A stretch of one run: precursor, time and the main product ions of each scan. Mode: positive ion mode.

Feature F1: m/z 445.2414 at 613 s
90.9734/55 102.0709/55 123.1173/73 147.0208/67 148.0511/67 162.9932/90 165.0613/79 172.0000/61 175.0360/84 183.0636/58 197.1175/99 208.9630/76 226.9534/146 243.0901/61 244.0286/64 259.0787/93 263.9612/184 283.1525/61 295.1340/70 297.1347/61 299.1543/64 304.2447/67 309.0376/82 331.9395/128 332.9475/58 375.2232/79 379.1089/61 389.1725/96 397.9880/61 399.2384/154 399.9289/114 443.1499/82 443.2178/125 443.2903/242 443.3359/443 445.2403/999

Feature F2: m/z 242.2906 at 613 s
87.9736/393 90.9781/999 107.9689/357 158.9575/375 172.9741/482 173.9890/375 174.1136/446 192.0010/393 195.9632/714 199.0662/428 201.0306/446 217.1356/375 226.1006/285 227.0106/393

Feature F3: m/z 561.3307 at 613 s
87.9777/71 103.0106/51 121.0892/58 176.0345/60 183.0674/124 190.0234/85 200.9562/69 223.9521/53 253.8727/76 255.1259/55 256.9703/99 263.1244/58 284.2945/58 295.8917/53 310.3133/101 320.3139/74 358.0547/69 368.9169/64 368.9508/53 393.2036/69 411.9435/67 427.2762/67 490.1926/83 490.9342/74 500.3712/69 503.4063/58 514.3400/58 515.3276/67 522.9492/53 557.3450/55 558.4849/53 559.2153/87 559.2831/117 559.3277/140 559.3834/999 559.5186/875

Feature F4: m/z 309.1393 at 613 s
87.9775/531 90.9750/999 107.9643/574 139.1073/531 151.0817/446 156.9892/468 170.0969/489 172.9753/340 174.0180/574 191.0175/956 195.9717/978 196.9644/574 200.9400/510 209.0856/404 213.9796/723 241.0136/956 243.9416/468 249.1123/489 276.2067/361 281.1393/383 307.1490/744

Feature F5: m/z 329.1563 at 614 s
81.0308/64 83.0067/43 90.9779/394 135.0035/59 149.0603/51 158.9656/244 164.1186/48 165.1154/56 183.0554/46 190.9086/64 191.8828/59 191.9017/78 192.1158/75 207.1208/147 208.1149/43 209.1203/56 215.0508/51 224.9705/48 226.0955/83 229.1066/59 237.0900/56 260.0563/59 260.9662/64 261.0786/70 263.9651/54 271.1590/78 283.1556/177 304.1964/51 327.0607/54 327.1407/48 327.1752/115 327.2442/72 327.3924/78 329.1604/999

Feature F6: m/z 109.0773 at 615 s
108.0826/211 109.0753/999 109.5504/55

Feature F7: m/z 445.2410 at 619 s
101.0756/71 118.9772/62 121.0999/64 123.0445/59 132.9857/93 158.9631/55 176.0844/83 177.0374/55 193.0830/55 195.9722/97 205.1038/71 213.1671/76 213.9840/69 224.9951/86 226.9576/95 230.9834/67 235.9703/90 244.0954/52 251.1236/52 260.0579/64 263.9532/119 277.1009/67 298.0099/69 301.0199/71 309.9828/59 310.8869/59 331.9476/445 341.1989/243 359.1467/55 377.0514/62 399.2474/174 403.3160/55 414.9075/55 443.2236/195 443.3345/849 445.2433/999

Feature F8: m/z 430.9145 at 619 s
90.9773/401 101.0641/128 104.0015/82 127.0746/58 143.8499/115 155.0085/70 157.0237/61 158.9658/416 173.1166/67 182.0660/76 183.2179/106 191.0204/70 212.0452/67 219.0871/82 226.2532/70 226.9496/999 229.9550/94 230.9502/61 249.1485/58 252.9373/73 255.1232/61 263.9516/67 288.0437/55 294.7884/100 295.1141/55 305.0035/64 319.0684/79 343.1594/76 363.8833/76 375.2069/76 384.9651/82 427.3020/55 428.2938/58 429.2033/112 429.2831/486 429.3234/194

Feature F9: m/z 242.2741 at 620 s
99.1150/510 134.0723/340 152.9605/382 156.0693/574 173.9841/765 174.0845/595 176.0705/638 186.1015/510 195.9807/999 196.9725/489 199.0975/382 212.0766/574 213.0792/340 213.9625/404 214.0941/616

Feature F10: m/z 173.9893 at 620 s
87.9767/714 133.0767/999

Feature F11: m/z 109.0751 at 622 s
108.0682/135 108.0853/252 109.0753/999

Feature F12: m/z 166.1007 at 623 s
80.9482/22 83.0577/28 123.0913/20 124.0869/673 125.0853/91 148.0876/46 166.0981/999

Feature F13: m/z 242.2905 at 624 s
113.0613/676 158.9580/823 173.9881/500 174.9391/910 183.0354/852 186.0996/999 198.1023/676 201.0656/470 215.0883/910 216.1391/705

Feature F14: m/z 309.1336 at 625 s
90.9741/54 138.0686/51 161.0885/85 163.0749/77 171.0324/63 172.9914/51 179.0734/51 193.0840/65 196.0741/80 206.0797/63 236.0832/97 237.1120/54 240.0625/65 241.0532/48 241.9630/63 244.0146/74 249.0592/65 262.9828/51 267.0856/71 268.7691/63 270.2813/77 307.1549/222 309.1322/999

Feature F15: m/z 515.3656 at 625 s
87.0460/256 90.9765/378 101.0701/280 122.0631/329 168.0376/256 173.0402/305 182.0947/341 184.9927/305 195.9330/341 195.9664/573 202.0223/305 216.9306/329 225.1123/317 226.9533/475 233.0517/305 235.9724/256 238.1174/292 263.2381/292 271.0194/414 277.9492/280 299.0016/280 301.1192/280 308.9964/292 331.9539/475 377.0271/341 380.1145/426 382.0620/256 399.9293/999 411.2719/305 415.0057/402 447.1673/402 449.1710/280 468.9822/292 513.2308/500 513.2662/500 513.3408/792

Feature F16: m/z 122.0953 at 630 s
82.0646/60 103.9578/54 107.0598/98 122.0964/999

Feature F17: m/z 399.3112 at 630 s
90.9773/54 104.0028/86 124.0518/86 129.9879/70 135.0048/95 137.0292/73 137.0566/89 162.9980/92 195.9694/102 205.0137/54 211.1003/92 220.0251/73 221.0330/57 226.9532/76 237.1084/54 264.1142/57 282.9035/51 311.1574/67 312.2990/60 315.1849/80 329.1599/57 331.1824/70 333.1251/51 337.1021/99 340.0713/57 353.2317/89 355.2069/54 357.9564/51 370.1482/118 378.0059/111 383.1864/51 397.1793/159 397.2215/156 397.2974/54 399.3086/999

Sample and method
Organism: Homo sapiens
Mass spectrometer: impact
Study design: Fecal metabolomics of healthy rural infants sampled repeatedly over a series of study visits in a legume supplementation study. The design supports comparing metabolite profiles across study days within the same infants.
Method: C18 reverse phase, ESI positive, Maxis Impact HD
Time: day 24
Extract: ethanol-water (9:1)
Clinical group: healthy
Material: feces
Dataset: Malawi Legume Study
